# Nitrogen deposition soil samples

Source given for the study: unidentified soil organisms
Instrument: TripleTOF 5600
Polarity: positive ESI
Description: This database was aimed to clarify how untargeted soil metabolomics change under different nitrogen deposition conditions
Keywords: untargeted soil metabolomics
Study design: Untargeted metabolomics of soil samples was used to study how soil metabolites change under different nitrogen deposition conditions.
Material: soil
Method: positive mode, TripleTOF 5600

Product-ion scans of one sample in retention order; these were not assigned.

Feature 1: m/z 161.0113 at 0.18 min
[56.9693, 2]
[68.9887, 5]
[71.9565, 45]
[77.0409, 2]
[84.9656, 39]
[84.9757, 6]
[91.0609, 2]
[101.9552, 100]
[114.9738, 2]
[128.0704, 2]

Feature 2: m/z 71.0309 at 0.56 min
[40.0281, 6]
[40.9909, 36]
[41.9901, 6]
[42.0374, 33]
[46.5112, 9]
[49.9909, 100]
[50.9902, 4]
[55.5154, 8]
[59.0010, 5]
[60.5140, 12]

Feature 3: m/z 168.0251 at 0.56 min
[66.0222, 3]
[68.9836, 10]
[81.0177, 19]
[83.0359, 45]
[84.9577, 38]
[85.9713, 100]
[126.9994, 21]
[127.0248, 23]

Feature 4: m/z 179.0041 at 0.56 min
[68.9838, 100]
[70.9812, 4]
[84.9595, 15]
[86.9924, 9]
[99.0124, 9]
[101.9570, 2]
[114.9885, 52]
[115.0227, 3]
[143.0017, 3]

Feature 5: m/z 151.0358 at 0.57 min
[66.0206, 16]
[68.9831, 100]
[82.0103, 1]
[86.9638, 4]
[86.9936, 12]
[110.0092, 32]
[114.9873, 15]

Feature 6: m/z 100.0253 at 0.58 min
[40.9903, 100]
[42.0418, 8]
[56.9650, 76]
[82.0142, 21]

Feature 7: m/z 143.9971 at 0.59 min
[40.9730, 13]
[56.9661, 3]
[71.9517, 12]
[84.9590, 100]

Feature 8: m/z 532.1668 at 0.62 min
[140.9171, 15]
[170.9252, 7]
[198.9391, 6]
[214.9166, 100]
[215.9160, 9]
[228.9334, 6]
[344.8714, 51]
[458.8441, 5]
[458.8682, 5]
[474.8344, 56]

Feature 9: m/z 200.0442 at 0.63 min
[56.9666, 15]
[68.9668, 38]
[84.9617, 16]
[85.0294, 21]
[97.0281, 10]
[98.9751, 100]
[110.9776, 30]
[158.9958, 22]
[170.9965, 8]
[182.9930, 11]

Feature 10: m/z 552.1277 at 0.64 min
[149.9909, 14]
[180.0027, 32]
[210.0091, 11]
[240.0226, 24]
[270.0363, 18]
[291.0368, 31]
[321.0493, 20]
[381.0678, 70]
[492.0998, 15]
[552.1250, 100]

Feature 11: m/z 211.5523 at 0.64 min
[56.9671, 8]
[68.9665, 13]
[71.9516, 8]
[85.0291, 9]
[97.0289, 10]
[98.9756, 100]
[110.9751, 28]
[158.9961, 19]
[170.9953, 10]
[201.0053, 8]

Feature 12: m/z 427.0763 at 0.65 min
[98.9763, 50]
[158.9961, 35]
[170.9969, 32]
[182.9974, 82]
[201.0088, 40]
[243.0176, 91]
[261.0280, 100]
[321.0487, 32]
[381.0673, 66]
[427.0745, 71]

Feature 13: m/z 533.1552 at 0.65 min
[158.9958, 9]
[182.0334, 14]
[191.0383, 18]
[219.0173, 9]
[261.0251, 18]
[272.0645, 24]
[281.0699, 42]
[321.0542, 9]
[362.0959, 100]
[381.0700, 26]

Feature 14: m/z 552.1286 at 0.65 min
[149.9915, 22]
[180.0013, 47]
[201.0086, 35]
[210.0125, 43]
[240.0208, 49]
[270.0312, 37]
[291.0412, 53]
[300.0473, 22]
[381.0741, 61]
[552.1251, 100]

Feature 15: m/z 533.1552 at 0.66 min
[182.0346, 12]
[191.0381, 17]
[200.0452, 8]
[219.0187, 8]
[243.0209, 9]
[261.0277, 13]
[272.0645, 24]
[281.0705, 48]
[362.0971, 100]
[381.0702, 25]

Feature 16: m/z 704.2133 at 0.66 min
[145.0485, 5]
[191.0376, 7]
[200.0420, 6]
[272.0662, 20]
[281.0692, 28]
[362.0969, 100]
[381.0700, 9]
[382.0709, 5]
[533.1516, 42]
[533.6584, 17]

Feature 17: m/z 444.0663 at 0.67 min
[98.9755, 47]
[158.9967, 53]
[170.9961, 22]
[182.9966, 47]
[201.0074, 26]
[243.0176, 54]
[261.0288, 64]
[282.0121, 33]
[381.0667, 26]
[444.0664, 100]

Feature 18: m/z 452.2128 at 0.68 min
[85.0288, 3]
[85.0654, 3]
[142.0845, 4]
[152.0678, 3]
[188.0920, 5]
[244.1585, 6]
[281.0626, 4]
[290.0796, 4]
[290.1599, 90]
[452.2110, 100]

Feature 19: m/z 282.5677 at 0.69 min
[85.0232, 9]
[98.9758, 90]
[101.9490, 15]
[104.1053, 100]
[110.9723, 16]
[110.9805, 5]
[128.9867, 6]
[184.0728, 60]

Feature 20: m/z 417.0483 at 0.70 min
[98.9765, 47]
[143.0014, 22]
[158.9963, 52]
[170.9993, 25]
[182.9957, 100]
[201.0084, 36]
[243.0171, 91]
[261.0284, 96]
[381.0729, 84]
[417.0435, 63]

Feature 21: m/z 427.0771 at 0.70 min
[98.9780, 36]
[170.9935, 9]
[182.9930, 52]
[201.0066, 29]
[243.0173, 62]
[261.0285, 100]
[321.0464, 24]
[381.0571, 13]
[381.0815, 10]
[427.0741, 35]

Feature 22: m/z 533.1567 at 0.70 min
[97.0317, 11]
[182.0341, 9]
[191.0396, 21]
[261.0268, 27]
[272.0687, 18]
[281.0718, 40]
[362.0976, 100]
[381.0698, 27]
[441.0983, 9]
[533.1530, 10]

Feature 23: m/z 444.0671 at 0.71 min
[98.9760, 38]
[158.9961, 42]
[170.9963, 25]
[182.9969, 42]
[201.0066, 21]
[243.0146, 50]
[261.0276, 60]
[282.0084, 19]
[381.0742, 23]
[444.0651, 100]

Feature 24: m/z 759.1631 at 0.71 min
[261.0275, 12]
[365.1060, 25]
[381.0447, 8]
[381.0726, 33]
[417.0445, 45]
[441.0806, 14]
[441.1066, 8]
[723.1812, 100]
[723.2213, 14]
[759.1686, 13]

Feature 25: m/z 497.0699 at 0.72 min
[98.9758, 16]
[158.9991, 12]
[182.9963, 14]
[201.0082, 23]
[243.0144, 33]
[261.0272, 28]
[381.0723, 28]
[417.0489, 35]
[444.0638, 100]
[444.0974, 21]

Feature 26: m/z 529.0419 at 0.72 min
[112.9997, 15]
[183.9529, 26]
[187.0311, 16]
[243.9700, 11]
[261.0326, 12]
[345.9982, 19]
[365.1041, 100]
[376.0249, 7]
[444.0751, 8]
[466.0518, 35]

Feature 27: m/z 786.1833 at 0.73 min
[201.0040, 2]
[243.0247, 4]
[261.0300, 5]
[282.0166, 7]
[321.0429, 5]
[381.0729, 7]
[441.0925, 4]
[444.0635, 100]
[723.1860, 28]
[786.1906, 28]

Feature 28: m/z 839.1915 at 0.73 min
[365.0996, 24]
[366.1046, 19]
[417.0515, 23]
[444.0516, 47]
[444.0734, 100]
[497.1442, 22]
[723.1888, 77]
[759.1625, 21]
[786.1180, 21]
[786.1824, 84]

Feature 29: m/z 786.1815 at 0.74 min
[201.0073, 4]
[243.0176, 4]
[261.0287, 25]
[282.0115, 9]
[321.0423, 4]
[381.0716, 16]
[441.0949, 5]
[444.0642, 100]
[723.1777, 13]
[786.1804, 15]

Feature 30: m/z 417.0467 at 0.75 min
[98.9755, 32]
[140.9877, 31]
[182.9948, 40]
[201.0052, 25]
[243.0163, 92]
[261.0316, 100]
[321.0565, 77]
[381.0531, 29]
[381.0752, 75]
[417.0482, 42]

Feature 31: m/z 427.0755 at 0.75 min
[98.9740, 38]
[140.9850, 18]
[158.9909, 30]
[182.9953, 100]
[201.0074, 17]
[243.0164, 56]
[261.0309, 53]
[321.0541, 19]
[381.0755, 54]
[427.0789, 50]

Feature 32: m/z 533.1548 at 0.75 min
[124.9927, 11]
[127.0372, 9]
[145.0521, 9]
[243.0164, 16]
[261.0332, 12]
[272.0708, 19]
[281.0698, 47]
[321.0504, 35]
[362.0945, 100]
[381.0738, 15]

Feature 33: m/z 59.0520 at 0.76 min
[42.0125, 5]
[43.0201, 100]
[59.0483, 8]

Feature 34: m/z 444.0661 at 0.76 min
[98.9760, 51]
[142.9992, 15]
[158.9965, 53]
[182.9973, 44]
[201.0072, 24]
[243.0188, 50]
[261.0267, 69]
[321.0500, 15]
[381.0762, 14]
[444.0649, 100]

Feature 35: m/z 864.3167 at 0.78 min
[127.0396, 4]
[145.0475, 15]
[163.0583, 34]
[204.0904, 8]
[325.1186, 100]
[343.1263, 20]
[365.1240, 7]
[505.1777, 26]
[522.1882, 18]
[522.2088, 20]

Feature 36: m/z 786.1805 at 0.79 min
[183.0086, 2]
[261.0254, 11]
[381.0672, 18]
[441.0855, 14]
[444.0630, 100]
[723.1766, 17]
[786.1910, 15]

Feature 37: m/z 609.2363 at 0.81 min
[85.0318, 1]
[106.0479, 18]
[163.0561, 18]
[163.0709, 6]
[243.9692, 2]
[365.1077, 57]
[444.0565, 22]
[466.0447, 100]
[529.0150, 3]
[529.0511, 52]

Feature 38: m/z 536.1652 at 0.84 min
[147.0657, 22]
[221.0838, 7]
[265.0216, 17]
[281.0502, 100]
[299.0617, 11]
[326.9708, 16]
[415.0476, 10]
[444.0650, 10]
[503.1203, 12]
[536.1644, 9]

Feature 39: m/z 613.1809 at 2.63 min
[147.0599, 8]
[267.9957, 21]
[281.0513, 14]
[355.0744, 12]
[357.0487, 16]
[357.0727, 42]
[358.0607, 34]
[358.0779, 28]
[418.0540, 17]
[613.1722, 100]

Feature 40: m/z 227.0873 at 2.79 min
[43.0213, 12]
[84.9620, 100]
[91.0538, 19]
[95.0901, 29]
[105.0717, 15]
[113.9672, 8]
[121.1067, 32]
[138.0241, 9]
[165.0219, 14]
[166.0668, 14]

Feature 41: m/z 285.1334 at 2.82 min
[69.0375, 93]
[83.0483, 38]
[85.0301, 41]
[91.0527, 31]
[93.0700, 40]
[103.0399, 33]
[111.0442, 35]
[121.0639, 48]
[129.0519, 100]
[215.1181, 32]

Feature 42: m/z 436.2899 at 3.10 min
[87.0447, 29]
[149.0250, 4]
[179.0402, 1]
[222.0834, 1]
[234.0909, 2]
[247.1013, 1]
[313.1395, 2]
[350.2566, 12]
[400.1283, 2]
[436.2904, 100]

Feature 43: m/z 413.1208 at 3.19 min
[301.1359, 5]
[307.1602, 13]
[372.2087, 4]
[413.1222, 100]

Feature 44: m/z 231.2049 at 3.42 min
[46.0678, 100]
[67.0599, 6]
[79.0529, 9]
[81.0709, 33]
[84.9620, 16]
[91.0591, 7]
[113.9644, 15]
[123.1150, 23]
[156.8901, 33]
[169.1208, 14]

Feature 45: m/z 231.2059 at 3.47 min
[46.0682, 100]
[71.0476, 11]
[77.0415, 11]
[81.0722, 32]
[84.9633, 27]
[101.9475, 23]
[129.0758, 12]
[136.1217, 15]
[167.0432, 11]
[169.1218, 32]

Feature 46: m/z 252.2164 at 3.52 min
[46.0677, 100]
[84.9634, 4]
[89.0619, 5]
[114.9530, 7]
[133.0865, 4]
[172.9958, 10]
[173.9443, 7]
[188.9747, 14]
[189.9697, 26]
[206.0060, 7]

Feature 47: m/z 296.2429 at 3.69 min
[45.0373, 9]
[46.0689, 100]
[89.0577, 5]
[133.0857, 3]
[145.1199, 13]
[195.1244, 9]
[251.1871, 28]

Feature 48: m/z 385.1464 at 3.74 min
[105.0670, 6]
[153.0482, 7]
[167.0360, 7]
[181.0621, 8]
[195.0624, 9]
[213.0783, 19]
[281.0972, 21]
[299.1175, 17]
[331.1839, 10]
[385.1433, 100]

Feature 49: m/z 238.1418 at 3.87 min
[46.0650, 6]
[84.9562, 25]
[119.0839, 39]
[136.9244, 100]
[167.0404, 12]
[210.0717, 13]

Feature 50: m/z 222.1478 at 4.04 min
[72.9377, 19]
[84.9606, 94]
[87.0460, 21]
[89.9405, 54]
[91.0537, 54]
[95.0878, 100]
[100.9893, 23]
[101.9508, 92]
[180.9852, 61]
[207.1066, 33]

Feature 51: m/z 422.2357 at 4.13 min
[46.0688, 100]
[84.9640, 7]
[187.0990, 50]
[222.1406, 66]
[224.0858, 33]
[241.9445, 46]

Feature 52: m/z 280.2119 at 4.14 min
[46.0685, 37]
[57.0720, 7]
[84.9638, 4]
[117.9331, 3]
[121.0301, 9]
[122.0283, 3]
[136.9206, 3]
[149.0236, 100]
[150.0262, 74]
[262.0883, 5]

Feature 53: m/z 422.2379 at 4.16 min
[46.0684, 100]
[80.0501, 11]
[98.9747, 18]
[101.0603, 12]
[102.0496, 12]
[155.0731, 54]
[187.0923, 25]
[281.0727, 46]
[387.1971, 36]
[422.2328, 76]

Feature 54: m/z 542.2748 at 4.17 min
[183.1171, 22]
[193.0930, 40]
[209.1322, 19]
[215.0997, 19]
[229.1195, 61]
[243.1028, 100]
[261.1115, 75]
[471.2189, 42]
[489.2399, 71]
[542.2675, 56]

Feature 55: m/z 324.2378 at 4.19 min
[46.0686, 100]
[65.0390, 4]
[74.0984, 5]
[81.0707, 5]
[83.0500, 7]
[87.0437, 4]
[121.0301, 9]
[149.0241, 47]
[289.1798, 9]
[307.1842, 9]

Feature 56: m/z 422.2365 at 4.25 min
[46.0679, 100]
[69.0334, 15]
[69.0390, 3]
[155.0739, 9]
[173.0814, 3]
[281.0880, 12]
[387.2162, 9]

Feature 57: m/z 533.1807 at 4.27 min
[109.0672, 3]
[145.0268, 36]
[147.0440, 3]
[177.0564, 100]
[205.0507, 7]
[307.0943, 41]
[533.1741, 6]

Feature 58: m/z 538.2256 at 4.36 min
[147.0645, 37]
[181.0831, 29]
[209.0832, 69]
[251.0877, 100]
[281.0509, 85]
[282.0517, 64]
[283.0468, 99]
[417.0369, 46]
[505.0870, 28]
[521.1339, 52]

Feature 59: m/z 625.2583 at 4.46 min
[183.1173, 8]
[308.0685, 37]
[351.0612, 8]
[351.0777, 23]
[351.0942, 34]
[462.1881, 22]
[488.1638, 66]
[488.1891, 14]
[607.1269, 11]
[625.2632, 100]

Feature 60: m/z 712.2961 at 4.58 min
[250.0602, 20]
[277.0949, 21]
[321.0700, 11]
[349.0695, 71]
[385.1349, 25]
[395.1048, 19]
[413.1173, 100]
[413.1308, 13]
[413.1432, 29]
[677.2629, 25]
